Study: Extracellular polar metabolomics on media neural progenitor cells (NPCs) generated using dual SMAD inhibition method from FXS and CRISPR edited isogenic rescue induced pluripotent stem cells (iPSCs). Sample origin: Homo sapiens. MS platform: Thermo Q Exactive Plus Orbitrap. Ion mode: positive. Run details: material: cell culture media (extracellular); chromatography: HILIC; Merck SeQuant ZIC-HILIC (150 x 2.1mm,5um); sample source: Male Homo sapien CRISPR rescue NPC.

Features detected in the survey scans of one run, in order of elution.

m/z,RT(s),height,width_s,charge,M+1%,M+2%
202.155,396,5.9e4,9,-,-,-
209.092,397,1.3e5,44,-,-,-
239.160,397,1.2e5,56,-,-,-
190.097,397,1.1e5,56,-,-,-
116.143,397,9.6e4,49,-,-,-
304.299,397,9.1e4,33,-,-,-
204.179,397,8.8e4,64,-,-,-
381.079,397,7.5e4,10,-,-,-
164.128,397,7.4e4,16,-,-,-
116.057,398,3.9e5,10,-,-,-
160.034,398,2.9e5,13,-,-,-
223.165,398,2.1e5,89,-,-,-
220.093,398,1.6e5,14,-,-,-
151.097,398,1.2e5,53,-,-,-
103.123,398,1.0e5,27,-,-,-
273.121,398,9.6e4,6,-,-,-
365.105,398,7.8e4,10,-,-,-
116.110,400,3.5e5,16,-,-,-
126.091,400,1.9e5,29,-,-,-
283.132,400,1.8e5,17,-,-,-
142.086,400,1.5e5,30,-,-,-
157.045,400,9.1e4,51,-,-,-
222.123,400,8.8e4,59,-,-,-
366.050,400,8.1e4,7,-,-,-
194.048,401,3.0e5,16,-,-,-
368.166,401,2.6e5,9,-,-,-
71.063,401,1.5e5,7,-,-,-
248.233,401,1.0e5,56,-,-,-
384.143,401,5.8e4,7,-,-,-
255.155,403,3.1e5,46,-,-,-
198.112,403,3.1e5,20,-,-,-
280.186,403,1.2e5,24,-,-,-
208.097,403,1.0e5,24,-,-,-
239.248,403,9.3e4,37,-,-,-
188.129,403,5.6e4,10,-,-,-
98.060,404,3.2e5,16,-,-,-
138.053,404,2.4e5,13,-,-,-
327.158,404,2.4e5,16,-,-,-
434.176,404,2.4e5,10,-,-,-
178.086,404,1.4e5,21,-,-,-
268.186,404,1.4e5,30,-,-,-
166.046,404,9.8e4,23,-,-,-
196.144,404,6.8e4,13,-,-,-
95.049,406,5.4e5,7,-,-,-
180.102,406,4.5e5,24,-,-,-
79.042,406,2.0e5,34,-,-,-
170.048,406,1.9e5,13,-,-,-
456.158,406,1.5e5,11,-,-,-
206.081,406,1.5e5,10,-,-,-
183.160,406,1.3e5,34,-,-,-
216.084,406,1.2e5,10,-,-,-
344.133,406,1.2e5,19,-,-,-
94.065,406,1.0e5,80,-,-,-
450.155,406,9.1e4,9,-,-,-
204.063,407,1.3e5,13,-,-,-
223.107,407,1.3e5,23,-,-,-
189.160,407,1.2e5,86,-,-,-
282.202,407,7.5e4,19,-,-,-
121.065,408,5.1e5,17,-,-,-
140.068,408,3.4e5,20,-,-,-
125.090,408,3.1e5,44,-,-,-
191.186,408,2.7e5,29,-,-,-
121.076,408,1.9e5,83,-,-,-
183.079,408,1.8e5,14,-,-,-
138.091,408,1.7e5,26,-,-,-
225.144,408,1.6e5,33,-,-,-
286.103,408,1.4e5,19,-,-,-
190.122,408,1.3e5,14,-,-,-
128.090,408,1.3e5,74,-,-,-
103.055,408,1.3e5,10,-,-,-
185.128,408,1.2e5,71,-,-,-
224.092,408,1.1e5,17,-,-,-
236.045,408,1.1e5,16,-,-,-
212.106,408,1.1e5,14,-,-,-
128.143,408,1.0e5,50,-,-,-
164.070,408,9.9e4,27,-,-,-
252.191,408,9.8e4,49,-,-,-
209.149,408,8.9e4,63,-,-,-
188.071,408,8.4e4,17,-,-,-
107.049,408,8.3e4,7,-,-,-
150.091,408,7.0e4,16,-,-,-
116.084,410,2.3e5,7,-,-,-
260.058,410,1.5e5,13,-,-,-
143.118,410,1.3e5,34,-,-,-
160.097,410,1.2e5,47,-,-,-
163.108,410,1.0e5,53,-,-,-
83.050,410,9.8e4,26,-,-,-
335.091,410,7.8e4,11,-,-,-
226.045,411,5.4e5,19,-,-,-
111.044,411,2.3e5,20,-,-,-
132.149,411,1.6e5,70,-,-,-
106.100,411,8.2e4,27,-,-,-
260.091,411,7.6e4,13,-,-,-
238.176,411,7.0e4,10,-,-,-
170.096,411,6.3e4,10,-,-,-
180.079,413,3.2e5,16,-,-,-
246.112,413,2.7e5,17,-,-,-
120.081,413,1.4e5,41,-,-,-
241.154,413,1.4e5,79,-,-,-
294.202,413,1.2e5,47,-,-,-
